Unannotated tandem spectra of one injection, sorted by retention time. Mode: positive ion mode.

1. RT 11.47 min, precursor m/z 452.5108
161.0570 74
219.2052 77
249.1149 72
253.0201 63
287.0190 68
289.7710 72
315.1088 72
315.3421 72
335.6837 84
337.1041 74
363.9658 65
385.3542 65
391.4513 72
412.4398 79
413.4630 77
449.1153 77
449.4571 68
450.4226 100

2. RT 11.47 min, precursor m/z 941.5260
227.0623 44
431.1116 14
499.1436 15
515.4975 13
525.4529 16
526.4742 13
551.4628 15
558.4871 14
601.5193 100
602.5209 53
603.5197 35
629.5429 22
659.5477 16
660.5620 24
923.9758 14
938.0010 18
938.9920 51
939.9981 32

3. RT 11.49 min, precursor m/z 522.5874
66.0486 26
126.1477 29
136.0572 31
184.9805 31
217.0278 39
227.0595 29
254.9875 28
302.9065 32
304.8360 26
321.0191 47
372.8578 27
377.4155 36
386.2852 27
403.9013 36
452.7047 31
465.7420 28
520.7903 28
520.8307 100

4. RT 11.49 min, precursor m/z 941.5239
159.0387 26
227.0604 25
499.4344 11
499.4844 16
527.4597 15
527.4938 11
556.4596 12
557.4840 12
558.4905 22
559.4975 17
586.5298 17
601.5204 100
602.5222 55
603.5168 34
635.1829 17
673.5873 19
938.9897 53
940.0018 27

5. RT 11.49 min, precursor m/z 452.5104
163.0618 67
187.0572 66
187.1282 75
205.1543 72
251.0039 59
265.2131 62
283.8072 74
290.3137 66
319.3498 84
354.9828 66
375.0908 59
378.1739 69
383.3328 80
408.3908 87
413.4677 100
450.4218 61
450.7210 39
452.5141 77

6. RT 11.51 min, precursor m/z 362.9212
149.1118 4
159.0394 51
187.0571 4
218.0954 4
227.0627 100
227.1008 7
227.1381 5
228.0641 6
229.0697 6
283.1635 5
286.8470 6
360.4107 4
361.3076 4
361.3354 6
361.3752 6
361.4083 13

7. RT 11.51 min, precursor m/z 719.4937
227.0630 33
299.3549 27
372.3427 24
407.1082 22
419.1909 24
437.5280 22
447.1027 22
491.5776 100
492.5737 31
517.5977 39
578.8511 23
680.9199 21
684.7904 24
710.1154 20
716.8200 42
717.1458 38
717.8165 27
717.9898 25

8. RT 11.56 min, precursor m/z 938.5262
227.0604 51
363.1031 27
526.4799 16
527.4794 20
537.4891 16
551.4620 14
555.4540 16
556.4567 14
601.5203 100
602.5243 70
603.5231 31
627.5165 19
659.5677 18
660.5724 14
771.2443 16
866.9481 14
879.9350 16
924.9521 17

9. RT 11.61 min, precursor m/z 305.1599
196.0944 57
203.2252 59
235.2456 51
237.0277 48
242.2777 49
251.2528 46
261.1949 48
284.0370 48
293.7869 54
303.2970 100

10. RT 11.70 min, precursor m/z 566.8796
159.0410 18
208.0532 5
217.0210 7
227.0623 88
229.8968 5
284.2437 5
295.0795 33
363.1007 100
364.1036 11
431.1239 53
433.1316 5
499.1505 7
550.8257 6
563.8691 7
564.7764 5
564.8748 19
564.9111 5
566.8864 8

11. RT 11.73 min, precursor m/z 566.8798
61.8980 8
157.0227 8
159.0400 23
227.0602 95
228.0608 15
269.2978 8
295.0809 33
356.2896 9
363.1021 100
365.1143 14
431.1237 70
432.1270 11
499.1499 10
563.7253 8
564.8704 12
564.9178 13
565.2010 8
566.8734 21

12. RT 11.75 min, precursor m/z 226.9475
91.0217 9
146.0228 13
159.0398 100
161.2078 8
163.0812 9
169.1545 7
177.0670 11
177.2071 6
184.1784 7
187.0671 6
187.1678 10
195.2248 7
225.2486 16

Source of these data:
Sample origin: Cyanobacteria
Mass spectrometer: maXis
Preparation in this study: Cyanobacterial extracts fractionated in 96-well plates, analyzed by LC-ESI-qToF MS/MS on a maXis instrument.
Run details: method: LC-ESI-qToF MS/MS, maXis
Project: Cyanobacteria
Accession: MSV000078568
